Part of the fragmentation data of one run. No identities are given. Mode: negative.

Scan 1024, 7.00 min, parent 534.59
126.91 100

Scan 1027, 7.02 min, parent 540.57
126.90 100
216.83 28
152.48 27
220.72 27

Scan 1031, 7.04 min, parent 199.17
199.17 100

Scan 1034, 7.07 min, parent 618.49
126.90 100
300.84 78
302.83 78

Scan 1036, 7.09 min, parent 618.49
126.90 100
302.84 30
252.75 26
396.86 25

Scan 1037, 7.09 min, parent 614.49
126.91 100
252.75 98
285.82 80
300.83 73

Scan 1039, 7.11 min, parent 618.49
126.91 100
252.75 74

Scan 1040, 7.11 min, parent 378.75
126.90 100

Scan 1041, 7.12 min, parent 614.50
126.91 100
126.89 35
252.75 35
302.83 32

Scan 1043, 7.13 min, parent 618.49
190.88 100
252.75 99
192.88 82
126.90 73
198.51 53
348.92 45

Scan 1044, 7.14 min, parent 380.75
126.90 100
111.05 55

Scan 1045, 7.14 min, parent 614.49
126.91 100
252.75 35
385.04 29

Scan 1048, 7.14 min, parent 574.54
126.91 100
221.08 44

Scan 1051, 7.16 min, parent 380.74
170.85 100

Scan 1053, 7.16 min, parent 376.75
199.08 100

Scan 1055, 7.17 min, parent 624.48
126.91 100
216.83 51

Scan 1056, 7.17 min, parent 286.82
183.17 100
241.22 69
239.20 60
211.21 58
204.91 52
107.00 47
223.21 44
178.13 43

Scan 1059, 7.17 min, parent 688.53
190.88 100
192.88 34
248.75 26
250.75 20
378.75 12
252.75 12
126.91 9
286.82 8
376.75 6
616.49 5

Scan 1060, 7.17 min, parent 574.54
126.91 100
530.21 29

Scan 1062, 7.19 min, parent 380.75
126.91 100
214.83 81
170.84 70

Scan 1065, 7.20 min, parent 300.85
272.86 100

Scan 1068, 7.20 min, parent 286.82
241.22 100
183.18 69
287.22 32

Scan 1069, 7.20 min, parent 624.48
126.91 100

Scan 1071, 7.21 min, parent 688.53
190.88 100
192.88 43
250.75 25
248.76 23
126.91 18
378.75 13
362.71 8
376.75 8
281.80 6
518.56 6

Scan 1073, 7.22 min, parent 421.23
421.23 100
126.90 62

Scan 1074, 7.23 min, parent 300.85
221.07 100
120.91 87

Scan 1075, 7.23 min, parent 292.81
236.10 100
221.15 90

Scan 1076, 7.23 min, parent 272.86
206.95 100

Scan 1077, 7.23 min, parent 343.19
343.19 100
227.11 11
343.14 9
343.22 9

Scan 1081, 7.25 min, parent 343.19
343.19 100
227.11 11

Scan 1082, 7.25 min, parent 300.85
258.19 100

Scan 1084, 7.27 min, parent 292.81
236.10 100
221.16 87

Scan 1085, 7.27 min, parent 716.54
126.90 100
216.83 48
522.67 34
540.68 34
472.92 30
560.60 27
298.76 25

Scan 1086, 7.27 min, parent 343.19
343.19 100

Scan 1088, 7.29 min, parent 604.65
126.91 100
116.93 60
182.82 43

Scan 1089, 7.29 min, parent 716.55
126.90 100
216.83 72
172.84 48
170.84 31

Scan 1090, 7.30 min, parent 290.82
220.17 100

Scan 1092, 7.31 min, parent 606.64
126.90 100
216.83 23

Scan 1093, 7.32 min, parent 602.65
126.90 100

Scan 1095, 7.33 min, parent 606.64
126.90 100
369.87 23
216.83 23

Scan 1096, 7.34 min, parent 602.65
126.90 100
116.93 33

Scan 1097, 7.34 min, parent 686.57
126.91 100
190.88 25

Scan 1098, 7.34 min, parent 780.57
126.91 100
456.88 36
374.95 30
458.89 29
459.90 26
202.02 24
554.55 22
160.84 21
334.96 21

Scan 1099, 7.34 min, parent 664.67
126.91 100
284.95 21
604.63 15

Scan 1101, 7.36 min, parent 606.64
126.90 100
172.84 33
202.02 22

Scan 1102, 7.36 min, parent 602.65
126.91 100
216.84 29

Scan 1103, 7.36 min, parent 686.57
126.90 100
190.88 31
370.72 26
526.85 22

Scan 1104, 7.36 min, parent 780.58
126.90 100
456.88 25
536.80 25
378.96 23
261.01 23
241.83 20

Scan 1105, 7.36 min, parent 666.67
126.91 100
216.83 26
180.83 19

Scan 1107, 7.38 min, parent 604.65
126.90 100

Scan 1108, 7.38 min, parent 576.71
126.91 100

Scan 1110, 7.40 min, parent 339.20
339.20 100

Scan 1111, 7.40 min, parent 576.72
334.94 100
126.90 61
332.94 60
168.45 34
288.95 33
143.61 31

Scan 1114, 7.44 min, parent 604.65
126.90 100
172.84 71
170.84 47
216.83 34
214.84 27

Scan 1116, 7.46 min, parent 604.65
126.90 100
172.84 51
214.84 46
216.83 32
170.84 30
174.84 27
295.23 24

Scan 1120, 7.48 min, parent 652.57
126.90 100
103.01 19
160.84 18

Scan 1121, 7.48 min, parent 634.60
414.75 100
126.90 62
494.67 43
496.67 30
416.75 20

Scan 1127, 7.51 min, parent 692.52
126.90 100
238.75 64
192.88 61
160.85 54
158.84 50
240.75 42
236.76 40
454.76 25
218.83 24
252.75 21

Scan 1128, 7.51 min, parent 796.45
126.90 100
458.74 18
640.52 17
182.82 16
638.52 14
180.83 14
524.66 14
636.51 13
116.93 12
538.66 12

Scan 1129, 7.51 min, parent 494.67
126.90 100

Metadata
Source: Asparagopsis taxiformis
Mass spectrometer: Bruker timsTOF
Material: gametophyte thalli
Time: Winter
Sampling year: 2023
This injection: temp: 17; site: Shikmona
Study: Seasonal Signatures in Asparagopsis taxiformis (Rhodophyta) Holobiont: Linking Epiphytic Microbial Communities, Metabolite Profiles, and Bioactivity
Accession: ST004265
